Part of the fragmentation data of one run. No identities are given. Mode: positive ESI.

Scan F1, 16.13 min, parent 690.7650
135.1176;33
151.1625;39
280.2655;49
311.2514;53
418.3159;37
429.3234;35
447.2318;36
511.2105;33
549.2036;33
549.4866;999
550.4876;260
606.4798;34
687.4401;56
689.1650;49

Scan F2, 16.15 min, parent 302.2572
61.9069;526
84.1019;569
91.0542;408
133.1011;999
161.1325;526
171.9998;473
175.1204;462
186.0907;430
222.1270;473
224.0827;440
229.2175;505
278.1642;451
285.9576;516
300.3482;398

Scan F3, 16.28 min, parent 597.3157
107.9686;587
115.0897;624
159.0815;549
185.0671;762
233.1943;537
311.8374;537
312.2100;549
327.2346;699
344.2416;562
345.2296;649
357.3054;612
371.1705;574
416.1985;799
580.4684;999

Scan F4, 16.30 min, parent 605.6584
173.0834;999
202.9875;685
210.1516;803
357.0529;784
384.2919;842
411.2033;744
426.3965;823
429.3478;685
466.3734;705
533.4200;725
544.9996;784
588.5136;842
602.9726;862
603.1486;705

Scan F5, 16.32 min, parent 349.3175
57.9023;676
226.7391;704
248.2179;999
271.2974;619
347.2523;352

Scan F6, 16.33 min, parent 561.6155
235.0938;571
284.1636;555
304.1676;682
309.2031;619
319.2205;587
496.9352;555
513.1682;603
529.3049;571
533.2448;888
559.3658;999

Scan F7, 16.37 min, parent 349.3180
129.9841;302
156.9397;317
211.8392;325
246.0434;279
256.2764;480
282.9836;302
309.2050;999
310.1998;209
315.2222;271
323.7370;271

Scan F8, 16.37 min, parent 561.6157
123.8709;578
295.2210;640
297.2245;781
321.8635;609
337.2881;578
343.8172;609
370.9390;921
449.9149;687
515.0399;640
518.9944;999
543.3503;546
545.3373;546
559.3815;827
559.5038;609

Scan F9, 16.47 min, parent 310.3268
74.9428;430
90.0193;604
114.0160;639
150.0276;465
155.0832;407
182.0416;488
182.1517;488
221.1500;418
236.1781;500
247.1686;407
253.2213;581
276.1301;407
284.2949;535
294.2760;999

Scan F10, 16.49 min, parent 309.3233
95.0882;434
111.1173;652
113.0513;500
147.1581;456
149.0214;826
159.1212;543
160.9539;652
213.1012;619
221.1517;999
221.1734;510
257.2685;532
264.1248;478
284.2921;988
307.1593;565

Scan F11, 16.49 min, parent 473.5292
200.9509;703
295.1188;814
316.8216;777
318.7407;647
336.1055;685
336.9269;685
386.6747;814
398.2089;907
406.1863;796
427.1812;758
429.2854;981
466.7898;907
471.1941;722
471.4532;999

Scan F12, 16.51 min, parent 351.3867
129.9912;80
191.1362;66
267.0695;82
309.2046;224
310.2042;67
346.1612;58
348.2856;41
349.1821;999
349.2951;169

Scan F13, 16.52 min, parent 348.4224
169.0874;762
206.1723;593
216.2443;593
250.0396;880
278.9548;711
304.9112;593
309.2063;999
346.2759;677

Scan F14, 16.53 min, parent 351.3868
68.0842;77
122.9251;72
199.7711;54
234.1217;78
274.1797;56
278.1048;54
281.9030;58
290.1017;56
301.1422;54
309.2040;119
310.1992;59
328.1062;57
349.1837;999
349.2925;96

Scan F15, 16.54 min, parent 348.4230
101.1227;666
111.1174;683
194.8961;632
309.1997;650
309.2559;999
312.0583;716
318.1657;699
346.1810;783

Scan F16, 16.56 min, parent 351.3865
187.1571;77
253.0444;68
281.7305;72
284.0130;81
309.2175;70
310.2086;90
349.1371;81
349.1843;999
349.2362;95
349.2892;74

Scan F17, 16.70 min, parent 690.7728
135.1210;48
153.1295;49
175.1309;53
313.2727;48
363.1478;47
454.2844;67
549.4869;999
549.5799;66
550.4931;534
551.4943;60
552.5480;50
589.4460;50
687.4337;58
688.3592;51

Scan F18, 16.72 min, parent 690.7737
98.9415;68
121.1045;69
237.2216;128
239.2372;68
268.2647;68
280.2730;64
281.2699;65
301.1425;68
366.9079;64
549.4891;999
549.5948;73
550.4932;345
551.4995;154
687.4437;99

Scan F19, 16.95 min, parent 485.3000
159.0860;616
222.0679;816
246.1528;999
275.1917;833
351.1546;733
363.2910;650
382.0280;616
387.2184;766
397.4068;800
420.5154;866
465.2859;999
471.2930;666
482.3021;850
482.5351;800

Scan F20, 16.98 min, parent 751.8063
162.9825;612
204.1515;999
226.9581;693
230.9234;693
264.2640;709
291.0990;790
362.8744;838
362.9351;709
430.9158;709
452.5493;806
485.1227;628
685.4271;854
713.4821;660
733.1176;693

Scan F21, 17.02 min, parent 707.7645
88.8751;697
148.1230;829
158.9633;773
227.1320;999
299.1908;679
417.1604;923
427.2926;904
523.7803;716
566.5168;659
609.1254;754
622.4827;735
663.4393;679
705.0453;697
705.4688;697

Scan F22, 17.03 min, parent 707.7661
128.9543;903
211.0844;788
229.1187;807
239.2434;864
277.9954;845
285.1274;999
294.9346;768
309.1965;979
349.1854;807
366.2485;941
393.4150;941
399.2941;768
669.5271;941
689.4974;845

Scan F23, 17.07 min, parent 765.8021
197.0076;358
216.1391;402
226.9535;999
263.8794;358
305.2517;365
331.2171;358
334.2334;395
395.0271;380
497.2625;544
498.9005;611
524.2908;522
618.7748;462
741.3845;358
760.8318;388

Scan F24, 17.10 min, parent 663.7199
133.0630;421
176.0695;495
300.7383;476
329.1524;715
337.2488;495
384.1421;614
393.2019;467
414.7903;449
430.9450;559
439.2032;724
495.2702;999
496.2547;871
552.3455;431
566.5217;467

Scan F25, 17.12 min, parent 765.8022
226.9490;999
337.2339;643
396.7927;608
497.2646;517
523.2789;930
524.2675;459
534.3393;620
553.4869;505
564.2643;528
582.1343;528
611.0961;471
650.7429;482
762.4826;551
763.5124;540

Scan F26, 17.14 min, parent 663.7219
184.8908;364
221.0966;390
226.9580;381
245.1738;398
311.2993;398
374.2923;423
439.2038;779
440.2025;390
495.2614;999
496.2681;576
530.5740;423
551.3243;601
636.4816;372
659.3552;508

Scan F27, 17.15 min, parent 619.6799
158.9657;682
186.1294;634
264.2446;619
311.2958;666
329.2207;666
363.9327;634
390.6568;729
524.1809;745
571.9051;650
573.3813;634
616.4846;793
617.1913;666
617.4302;999
618.1161;809

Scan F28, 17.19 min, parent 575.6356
173.1141;561
217.9567;500
273.1789;999
301.1076;658
349.1853;500
410.8240;536
439.1588;475
445.8559;536
485.2849;536
492.1166;500
500.8559;475
506.3978;475
511.2906;573
554.6253;621

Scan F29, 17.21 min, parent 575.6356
95.0844;867
173.0854;792
175.1361;811
301.1389;886
372.3442;830
460.3852;999
478.9933;792
511.2009;980
515.0748;811
517.5599;848
542.2896;792
566.0957;848
567.5644;867
573.3994;886

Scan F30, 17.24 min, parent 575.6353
107.0527;999
168.1085;733
173.1197;827
237.2013;749
282.0583;780
337.8416;796
361.8032;733
397.1147;843
427.2481;780
434.6839;780
441.3139;796
444.2870;827
467.9354;811
555.3154;765

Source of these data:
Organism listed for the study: Microbial and fungal isolates from lichen
Instrument: maXis
Material: agar culture extract
Data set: Lichen isolates
